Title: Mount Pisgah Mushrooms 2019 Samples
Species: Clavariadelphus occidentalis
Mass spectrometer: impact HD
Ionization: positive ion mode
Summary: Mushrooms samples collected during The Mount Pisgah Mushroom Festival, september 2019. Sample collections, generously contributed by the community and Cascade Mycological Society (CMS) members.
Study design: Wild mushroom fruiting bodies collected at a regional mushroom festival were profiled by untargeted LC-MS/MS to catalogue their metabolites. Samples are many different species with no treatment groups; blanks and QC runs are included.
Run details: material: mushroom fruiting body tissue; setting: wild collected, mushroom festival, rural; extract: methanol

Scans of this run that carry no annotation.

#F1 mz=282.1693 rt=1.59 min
# mz int
107.0603 53
112.0890 58
121.0766 43
129.1169 42
137.0007 1000
138.0041 114
147.9649 49
183.9848 80
194.0642 549
195.0687 70
201.9998 73
208.0783 236
265.1406 130
282.1671 111

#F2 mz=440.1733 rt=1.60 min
# mz int
158.9844 53
168.1274 101
304.1521 1000
305.1554 203
440.1736 689

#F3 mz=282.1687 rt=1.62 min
# mz int
72.0516 33
112.0865 123
137.0006 1000
138.0049 76
194.0639 367
195.0645 54
208.0801 231
265.1428 132
282.1692 68

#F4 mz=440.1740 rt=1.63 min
# mz int
158.9839 87
168.1278 52
304.1519 1000
305.1545 201
440.1740 567

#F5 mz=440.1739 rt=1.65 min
# mz int
158.9855 76
168.1265 129
304.1529 1000
305.1568 192
440.1723 689

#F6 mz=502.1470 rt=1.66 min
# mz int
192.9606 38
210.9751 40
310.9756 63
320.1168 332
321.1288 33
328.9827 98
338.1283 69
346.0984 48
364.1049 39
366.1267 41
456.1389 1000
457.1443 218
474.1502 40
502.1483 90

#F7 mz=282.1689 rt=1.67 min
# mz int
72.0514 48
84.0535 54
95.0565 48
109.0746 38
112.0868 151
137.0006 1000
138.0016 164
166.0268 36
194.0635 313
208.0798 178
265.1443 60
282.1679 85

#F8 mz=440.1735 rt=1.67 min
# mz int
158.9839 96
168.1267 128
304.1521 1000
305.1561 143
440.1743 742

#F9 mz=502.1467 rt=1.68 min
# mz int
130.9812 42
174.9535 44
210.9696 43
310.9766 58
320.1176 382
321.1223 73
328.9859 81
338.1276 111
346.1009 68
440.1771 47
456.1400 1000
457.1425 296
458.1400 42
502.1483 105

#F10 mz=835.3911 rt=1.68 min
# mz int
194.0638 108
418.1909 1000
419.1939 268
420.1930 37
440.1698 35

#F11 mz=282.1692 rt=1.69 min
# mz int
70.0327 33
72.0512 73
112.0881 50
137.0008 1000
138.0021 96
194.0621 317
208.0799 102
209.0859 64
265.1447 78
282.1689 70

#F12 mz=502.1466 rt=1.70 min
# mz int
228.9823 40
304.1558 49
310.9782 67
320.1171 327
321.1196 71
328.9850 112
338.1270 101
346.0931 46
364.1058 47
366.1191 48
456.1383 1000
457.1415 243
458.1446 44
474.1538 66

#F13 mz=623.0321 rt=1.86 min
# mz int
289.9297 45
331.9427 102
351.9516 76
393.9642 166
413.9714 116
415.9667 125
455.9836 165
457.9799 53
475.9894 197
477.9850 368
540.0035 830
541.0062 96
558.0158 273
623.0317 1000

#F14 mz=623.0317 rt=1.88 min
# mz int
289.9308 65
331.9449 105
351.9512 67
393.9639 182
413.9716 122
415.9681 108
455.9821 157
457.9802 50
475.9889 207
477.9865 360
540.0043 911
541.0063 92
558.0151 299
623.0320 1000

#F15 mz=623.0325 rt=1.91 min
# mz int
289.9329 50
331.9442 84
351.9510 64
353.9475 45
393.9633 189
413.9716 124
415.9665 115
455.9807 141
475.9901 164
477.9857 305
540.0037 826
541.0069 74
558.0145 282
623.0317 1000

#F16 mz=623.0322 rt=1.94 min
# mz int
289.9326 64
331.9435 100
351.9518 39
393.9643 162
413.9706 99
415.9671 105
455.9846 129
475.9897 152
477.9852 293
540.0040 845
541.0067 93
558.0152 251
623.0320 1000

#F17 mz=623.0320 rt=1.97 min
# mz int
289.9319 58
331.9468 106
351.9520 56
393.9635 170
413.9719 102
415.9664 135
455.9843 152
457.9770 52
475.9893 168
477.9850 317
540.0040 801
541.0046 89
558.0148 274
623.0315 1000

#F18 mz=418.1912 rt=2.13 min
# mz int
137.0006 606
138.0045 49
194.0637 1000
195.0671 130
208.0799 108
233.9187 48
265.1434 48
282.1686 129
283.1753 32
290.9807 36
362.0563 62
418.1913 211

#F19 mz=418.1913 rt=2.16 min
# mz int
114.0772 65
137.0006 687
138.0054 41
194.0634 1000
195.0686 129
208.0812 149
233.9239 68
265.1446 54
266.1434 32
282.1706 165
290.9834 61
362.0595 54
404.0776 44
418.1905 307

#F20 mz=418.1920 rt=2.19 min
# mz int
112.0860 37
137.0001 516
194.0629 1000
195.0675 99
196.0684 32
208.0796 113
233.9199 63
265.1391 92
282.1698 173
290.9825 83
362.0576 39
404.0768 44
418.1891 251

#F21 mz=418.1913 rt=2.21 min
# mz int
114.0772 43
137.0000 424
138.0069 54
194.0630 1000
195.0646 97
208.0800 90
265.1426 38
282.1683 129
283.1725 38
290.9818 72
328.1081 33
362.0571 53
418.1926 206

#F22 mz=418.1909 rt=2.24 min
# mz int
137.0005 572
138.0030 40
194.0633 1000
195.0659 122
208.0797 96
233.9214 86
265.1401 79
282.1674 212
283.1738 43
290.9819 67
328.1110 66
329.1129 32
418.1913 306

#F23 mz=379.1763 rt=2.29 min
# mz int
70.0344 818
112.0616 1000
113.0638 55
136.0387 320
188.0736 85
268.0912 75

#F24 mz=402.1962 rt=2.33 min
# mz int
121.0037 351
122.0091 44
137.0017 492
178.0663 547
179.0708 65
192.0856 91
194.0632 1000
195.0657 131
208.0799 55
249.1495 41
265.1441 75
266.1724 187
267.1808 38
402.1965 361

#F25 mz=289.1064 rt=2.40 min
# mz int
146.0379 57
156.0602 107
168.0604 150
170.0761 1000
171.0800 109
180.0617 201
182.0754 62
188.0519 57
198.0743 56
210.0745 119
212.0553 62
216.0849 241
226.0694 106
272.0794 59

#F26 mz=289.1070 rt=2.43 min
# mz int
144.0576 56
146.0380 63
155.0505 65
156.0600 85
168.0615 134
170.0762 1000
171.0797 84
180.0617 238
181.0675 67
182.0784 87
208.0599 53
210.0763 95
216.0845 262
272.0785 65

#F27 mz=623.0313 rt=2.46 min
# mz int
331.9431 97
351.9510 75
353.9473 46
393.9642 158
413.9695 108
415.9661 106
455.9834 153
457.9792 47
475.9901 173
477.9857 301
540.0040 798
541.0060 77
558.0162 262
623.0317 1000

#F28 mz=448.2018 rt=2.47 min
# mz int
112.0860 54
136.9984 116
167.0135 938
168.0170 60
208.0798 194
209.0537 53
224.0756 1000
225.0776 130
225.1030 54
265.1416 170
266.1481 55
282.1686 698
283.1689 141
448.2033 306

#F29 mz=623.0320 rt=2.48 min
# mz int
289.9325 61
331.9435 118
351.9509 79
393.9630 216
413.9709 114
415.9677 123
455.9821 178
457.9779 63
475.9914 158
477.9860 361
540.0048 876
541.0084 85
558.0148 297
623.0323 1000

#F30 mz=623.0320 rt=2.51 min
# mz int
289.9309 47
331.9435 93
351.9510 72
353.9473 47
393.9637 208
413.9712 114
415.9659 113
455.9841 154
475.9902 181
477.9866 302
540.0040 900
541.0053 96
558.0137 296
623.0316 1000

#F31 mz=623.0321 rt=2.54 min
# mz int
331.9431 94
351.9525 67
353.9486 47
393.9635 165
413.9697 130
415.9682 98
455.9836 179
457.9793 59
475.9895 175
477.9860 308
540.0043 863
541.0074 107
558.0148 288
623.0316 1000

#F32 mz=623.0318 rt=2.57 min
# mz int
269.9236 71
289.9320 75
331.9455 117
351.9495 63
393.9639 202
413.9716 108
415.9661 135
455.9826 167
475.9882 215
477.9854 328
540.0035 882
541.0067 99
558.0151 312
623.0320 1000

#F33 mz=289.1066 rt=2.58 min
# mz int
144.0582 66
168.0599 233
170.0767 1000
171.0772 102
180.0630 194
182.0774 123
184.0566 68
188.0498 72
198.0728 68
210.0748 106
212.0527 93
216.0851 338
226.0700 77
272.0761 81

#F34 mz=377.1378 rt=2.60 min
# mz int
172.0675 148
200.0652 31
211.9255 37
216.0617 88
229.9336 31
243.0722 1000
244.0754 84
245.0831 33
247.9471 42
265.9624 49
291.9420 37
309.9500 34
359.1264 72
377.1373 274

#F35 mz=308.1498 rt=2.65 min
# mz int
113.0456 183
137.0007 510
138.0039 31
155.0968 1000
156.0999 70
172.1246 422

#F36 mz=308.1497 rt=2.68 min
# mz int
113.0460 105
137.0015 563
138.0039 34
155.0968 1000
156.0996 68
172.1248 306
173.1257 33

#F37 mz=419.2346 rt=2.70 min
# mz int
70.0345 504
112.0606 655
137.0002 559
155.0954 358
172.1243 1000
173.1265 109
194.0640 830
195.0679 128
208.0775 79
290.9789 154
308.1503 555
309.1510 164
337.2007 62
419.2313 252

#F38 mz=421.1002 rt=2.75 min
# mz int
130.0615 61
137.0013 183
194.0635 227
195.0640 87
233.9205 357
235.9163 304
243.9759 70
288.1338 61
290.9823 1000
291.9851 72
292.9779 666
360.0421 486
361.0435 122
362.0404 296

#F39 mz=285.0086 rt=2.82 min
# mz int
65.0081 53
92.0217 779
93.0252 46
108.0182 1000
109.0210 66
110.0340 120
120.0323 30
129.9934 136
131.9921 39
155.9904 942
156.9940 73
157.9858 31

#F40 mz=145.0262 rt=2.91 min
# mz int
65.0085 37
89.0099 43
90.0175 62
90.9582 30
91.0263 1000
116.0278 30
117.0327 731
118.0400 859
119.0428 40
121.9956 30
128.0235 128
129.0242 42

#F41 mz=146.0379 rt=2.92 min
# mz int
65.0062 39
91.0264 1000
92.0310 55
117.0325 667
118.0395 624
119.0444 66
123.9912 37
128.0266 79

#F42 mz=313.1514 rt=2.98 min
# mz int
81.0409 113
95.0571 58
98.0322 51
98.9493 58
139.0925 70
147.0088 54
167.0309 52
234.0253 65
253.1242 53
254.1597 180
270.1914 65
295.1381 89
311.1699 89
313.1505 1000

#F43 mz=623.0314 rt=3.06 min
# mz int
289.9324 60
331.9440 94
351.9504 85
393.9646 206
413.9714 159
415.9663 145
455.9831 159
457.9787 60
475.9910 205
477.9862 324
540.0040 937
541.0060 99
558.0156 296
623.0318 1000

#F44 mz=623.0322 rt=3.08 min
# mz int
289.9314 47
331.9445 102
351.9520 64
393.9639 193
413.9709 119
415.9674 109
455.9833 167
457.9782 44
475.9894 196
477.9860 307
540.0038 805
541.0043 99
558.0149 267
623.0310 1000

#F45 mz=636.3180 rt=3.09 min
# mz int
143.9895 49
162.0016 442
179.0293 1000
180.0321 87
233.0438 287
245.0453 59
293.1982 118
308.0800 474
309.0841 73
373.1695 62
471.2474 91
507.2712 101
561.2831 67
636.3188 126

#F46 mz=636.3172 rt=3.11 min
# mz int
75.9915 107
130.0272 66
162.0008 351
179.0288 1000
180.0307 116
233.0449 234
245.0446 72
275.1868 79
293.1992 126
308.0791 453
309.0818 64
507.2705 60
561.2864 57
636.3112 67

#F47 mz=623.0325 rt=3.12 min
# mz int
289.9320 58
331.9451 74
351.9513 58
353.9466 51
393.9645 157
413.9695 102
415.9681 114
455.9829 137
475.9905 149
477.9855 277
540.0046 903
541.0072 92
558.0148 268
623.0314 1000

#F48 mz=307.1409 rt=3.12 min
# mz int
81.0424 50
98.9488 40
122.0145 43
131.0593 39
134.9661 48
137.0359 177
150.0404 46
152.0345 39
219.0021 42
277.0230 62
289.1346 113
295.0419 61
305.1361 42
307.1402 1000

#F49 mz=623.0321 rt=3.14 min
# mz int
289.9310 54
331.9451 98
351.9507 56
393.9640 198
413.9703 120
415.9675 127
455.9824 184
457.9768 48
475.9903 190
477.9851 334
540.0043 835
541.0059 94
558.0153 265
623.0311 1000

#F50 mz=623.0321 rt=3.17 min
# mz int
289.9314 53
331.9448 107
351.9509 79
393.9656 200
413.9709 129
415.9665 107
455.9825 171
457.9774 51
475.9900 174
477.9863 310
540.0040 878
541.0070 90
558.0157 267
623.0312 1000

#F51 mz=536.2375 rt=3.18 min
# mz int
119.0237 117
137.0012 250
193.0573 105
194.0632 986
195.0670 119
255.0528 327
282.1691 142
312.1111 425
313.1137 124
326.1309 149
400.2118 149
401.2307 97
534.3380 60
536.2362 1000

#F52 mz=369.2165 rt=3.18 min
# mz int
159.0950 119
160.0984 40
189.0712 66
215.8912 38
245.8898 150
283.9143 36
285.9370 58
289.8810 39
299.9240 96
317.9357 38
351.2086 45
354.2545 44
367.2011 116
369.2165 1000

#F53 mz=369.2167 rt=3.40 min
# mz int
86.0639 51
107.0606 52
164.9649 56
175.0956 60
241.0902 101
281.1178 56
297.9798 54
367.1991 308
369.2150 1000

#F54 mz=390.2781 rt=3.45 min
# mz int
86.0315 188
93.0418 76
104.0437 1000
121.0393 73
145.0808 91
185.0764 57
186.1314 88
198.0854 57
204.1430 130
213.1084 57
257.0720 63
258.1577 83
297.9741 62
354.2005 87

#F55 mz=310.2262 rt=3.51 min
# mz int
93.0415 85
122.0362 98
130.9785 54
136.0540 57
137.0719 52
141.0455 50
176.9892 52
179.1116 120
192.1212 54
262.2066 134
290.2010 647
291.2022 119
292.2125 173
308.2110 1000

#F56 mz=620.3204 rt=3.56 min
# mz int
162.0006 95
179.0290 185
308.0787 80
331.9441 105
351.9511 72
393.9641 213
413.9706 143
415.9663 117
455.9838 165
475.9890 185
477.9850 366
540.0037 1000
541.0057 119
558.0156 309

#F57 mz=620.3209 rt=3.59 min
# mz int
289.9310 70
331.9449 110
351.9539 76
393.9641 220
413.9698 139
415.9665 138
455.9829 200
457.9781 49
475.9904 205
477.9844 407
540.0039 1000
541.0066 114
558.0146 321
559.0182 48

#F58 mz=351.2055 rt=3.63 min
# mz int
91.0234 37
97.0386 40
107.0249 44
213.0235 38
221.9922 37
241.0981 33
268.1287 31
331.9388 31
349.1907 111
351.2044 1000

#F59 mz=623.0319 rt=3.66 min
# mz int
331.9445 101
351.9510 78
353.9474 49
393.9646 182
413.9701 138
415.9673 129
455.9843 174
457.9788 59
475.9902 191
477.9852 336
540.0045 884
541.0070 98
558.0161 280
623.0320 1000

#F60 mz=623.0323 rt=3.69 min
# mz int
289.9329 46
331.9441 95
351.9504 53
393.9640 179
413.9708 105
415.9670 106
455.9828 140
457.9806 58
475.9891 178
477.9855 330
540.0043 864
541.0055 104
558.0153 258
623.0312 1000

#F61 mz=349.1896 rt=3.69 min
# mz int
93.0441 94
119.0626 83
123.0558 127
137.0716 106
157.0803 101
177.1034 125
179.0862 140
203.0866 85
207.1021 162
221.1179 206
229.0645 180
249.1460 144
347.1730 105
349.1906 1000

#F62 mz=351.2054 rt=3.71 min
# mz int
91.0256 15
100.9447 10
105.0463 8
145.0786 9
179.0827 14
211.0809 8
213.0763 10
229.0586 28
231.0934 13
245.1283 9
247.0712 39
293.1658 10
349.1864 23
351.2052 1000

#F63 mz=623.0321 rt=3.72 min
# mz int
289.9329 40
331.9451 76
351.9515 47
353.9445 43
393.9625 188
413.9711 111
415.9652 93
455.9827 144
475.9904 174
477.9861 322
540.0035 806
541.0043 98
558.0149 230
623.0310 1000

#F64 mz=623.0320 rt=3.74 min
# mz int
289.9332 49
331.9440 90
351.9522 84
393.9642 160
413.9702 89
415.9651 103
455.9833 157
457.9833 47
475.9900 180
477.9846 309
540.0040 817
541.0092 99
558.0162 278
623.0322 1000

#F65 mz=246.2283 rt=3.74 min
# mz int
70.0342 43
84.9310 14
88.0486 102
102.0637 46
106.0605 107
172.0931 17
184.1878 21
185.1901 10
202.1990 53
203.2009 10
228.2161 230
229.2198 24
244.1910 32
246.2282 1000

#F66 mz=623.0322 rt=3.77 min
# mz int
289.9302 56
331.9431 91
351.9525 64
393.9626 179
413.9699 112
415.9681 128
455.9829 134
457.9778 48
475.9898 197
477.9859 307
540.0038 787
541.0062 93
558.0131 249
623.0318 1000

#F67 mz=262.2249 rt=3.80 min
# mz int
88.0475 177
118.0612 54
122.0587 39
214.2000 1000
215.2050 79
244.2114 36
262.2240 243

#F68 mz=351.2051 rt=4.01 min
# mz int
105.0445 24
107.0614 31
119.0618 30
127.0106 34
157.0809 146
168.0257 27
177.0320 24
251.0750 32
251.1095 57
251.1656 25
267.0775 60
285.0907 50
349.1875 57
351.2053 1000

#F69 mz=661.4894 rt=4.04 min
# mz int
111.0546 32
133.0779 52
135.0935 54
149.1106 298
150.1141 36
159.0960 109
177.1080 114
195.1200 1000
196.1236 141
213.1318 335
214.1353 45
277.2039 223
278.2072 47
295.2154 154

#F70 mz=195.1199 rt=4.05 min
# mz int
67.0234 181
77.0088 365
79.0250 702
81.0045 180
81.0406 677
91.0263 1000
93.0417 485
95.0213 191
95.0576 193
105.0434 499
107.0591 314
117.0457 198
131.0615 311
133.0779 219

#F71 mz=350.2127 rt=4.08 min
# mz int
109.0406 493
127.0093 498
149.1126 1000
159.0940 631
177.1067 461
195.1211 903
251.0809 544
269.0948 830
277.2045 479
287.1084 857
333.1682 553
334.1631 576
335.2045 488
342.2130 562

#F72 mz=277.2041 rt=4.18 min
# mz int
88.0470 61
106.0608 42
107.0579 43
233.1177 39
257.2558 130
274.2600 100
275.2650 1000

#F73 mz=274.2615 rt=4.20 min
# mz int
70.0344 25
88.0476 95
102.0648 37
106.0602 93
107.0623 6
212.2217 14
230.2321 35
256.2497 184
257.2520 22
274.2616 1000

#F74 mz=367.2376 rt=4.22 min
# mz int
273.0200 42
291.0284 47
292.0350 18
293.0271 62
301.0154 54
318.0216 23
319.0256 424
320.0281 71
321.0230 152
322.0277 26
334.0510 298
335.0562 50
336.0482 54
367.2371 1000

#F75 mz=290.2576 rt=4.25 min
# mz int
88.0478 239
118.0612 109
122.0571 48
242.2336 1000
243.2367 105
272.2437 35
290.2581 374

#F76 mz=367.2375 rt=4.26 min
# mz int
251.0845 12
269.0937 15
273.0188 19
287.1050 12
291.0324 25
319.0261 130
320.0308 25
321.0224 43
333.1671 16
334.0522 51
336.0452 24
351.1742 26
352.1817 15
367.2377 1000

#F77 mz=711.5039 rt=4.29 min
# mz int
125.0724 66
210.1309 50
367.1785 124
367.2386 1000
368.2442 214
369.1891 60
383.1990 115
385.1799 49
401.2155 103
622.0298 71
671.2807 47
674.6125 46
709.3936 53

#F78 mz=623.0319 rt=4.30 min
# mz int
289.9325 49
331.9437 74
351.9515 58
393.9630 166
413.9703 97
415.9649 108
455.9833 131
457.9753 39
475.9889 186
477.9855 270
540.0039 786
541.0056 74
558.0148 262
623.0309 1000

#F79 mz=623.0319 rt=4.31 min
# mz int
291.9288 64
331.9445 99
351.9511 89
393.9632 206
413.9704 130
415.9660 157
455.9832 212
457.9792 67
475.9899 202
477.9859 391
540.0052 922
541.0078 88
558.0153 298
623.0319 1000

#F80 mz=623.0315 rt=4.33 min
# mz int
289.9308 68
331.9436 97
351.9506 65
373.9583 47
393.9634 203
413.9700 136
415.9665 117
455.9823 184
475.9897 207
477.9855 331
540.0033 904
541.0066 96
558.0145 277
623.0311 1000

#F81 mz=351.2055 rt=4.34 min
# mz int
107.0601 86
210.1103 54
251.1149 73
253.0351 52
255.0775 54
349.0402 60
349.1497 62
351.2053 1000

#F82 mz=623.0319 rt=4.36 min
# mz int
289.9311 51
331.9433 80
351.9512 82
353.9475 47
393.9643 192
413.9698 110
415.9658 110
455.9814 174
475.9902 171
477.9854 288
540.0045 891
541.0069 99
558.0151 264
623.0318 1000

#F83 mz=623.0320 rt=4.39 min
# mz int
289.9306 42
331.9442 104
351.9512 82
393.9634 219
413.9728 119
415.9672 128
455.9830 155
457.9771 63
475.9890 152
477.9841 340
540.0042 884
541.0062 80
558.0153 271
623.0310 1000

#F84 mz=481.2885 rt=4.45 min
# mz int
105.0413 8
157.0803 7
225.1125 7
287.1080 5
300.1208 9
367.2353 6
383.2040 11
389.2212 9
401.2145 15
402.2209 10
479.2759 45
481.2880 1000

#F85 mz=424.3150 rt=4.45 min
# mz int
216.1181 81
269.0928 105
271.1090 134
280.1585 96
351.1735 104
353.1901 133
367.2374 169
383.2022 120
389.2195 330
401.2131 538
402.2172 112
406.3034 418
407.3043 154
424.3148 1000

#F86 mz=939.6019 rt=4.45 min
# mz int
367.2336 152
383.2025 66
389.2182 173
390.2300 50
401.2149 72
402.2103 37
463.2789 51
479.2749 164
481.2885 661
482.2908 224
483.3044 1000
484.3082 325
594.3206 46
595.3517 40

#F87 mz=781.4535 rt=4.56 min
# mz int
367.2373 166
368.2418 38
437.1884 1000
438.1920 282
439.1951 46

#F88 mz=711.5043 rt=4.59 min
# mz int
184.0567 34
367.2391 1000
368.2412 241
437.1866 56
709.4227 37

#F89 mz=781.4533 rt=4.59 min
# mz int
184.0507 66
335.2092 468
336.2129 154
357.1900 62
367.2374 243
437.1894 1000
438.1915 284
465.2939 116
466.3007 63
467.2298 106
467.2853 133
481.2845 235
485.2815 55
779.5046 155

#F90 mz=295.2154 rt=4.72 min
# mz int
81.0430 71
83.0576 55
91.0275 57
93.0399 74
95.0543 65
107.0586 48
119.0632 68
121.0415 124
133.0754 58
147.0954 108
151.0893 67
165.1059 65
275.1897 87
293.1994 1000

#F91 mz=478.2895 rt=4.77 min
# mz int
81.0405 71
83.0567 35
95.0581 80
107.0587 43
109.0747 59
121.0771 36
133.0781 44
147.0953 42
161.1126 34
306.2709 49
337.2635 1000
338.2675 232
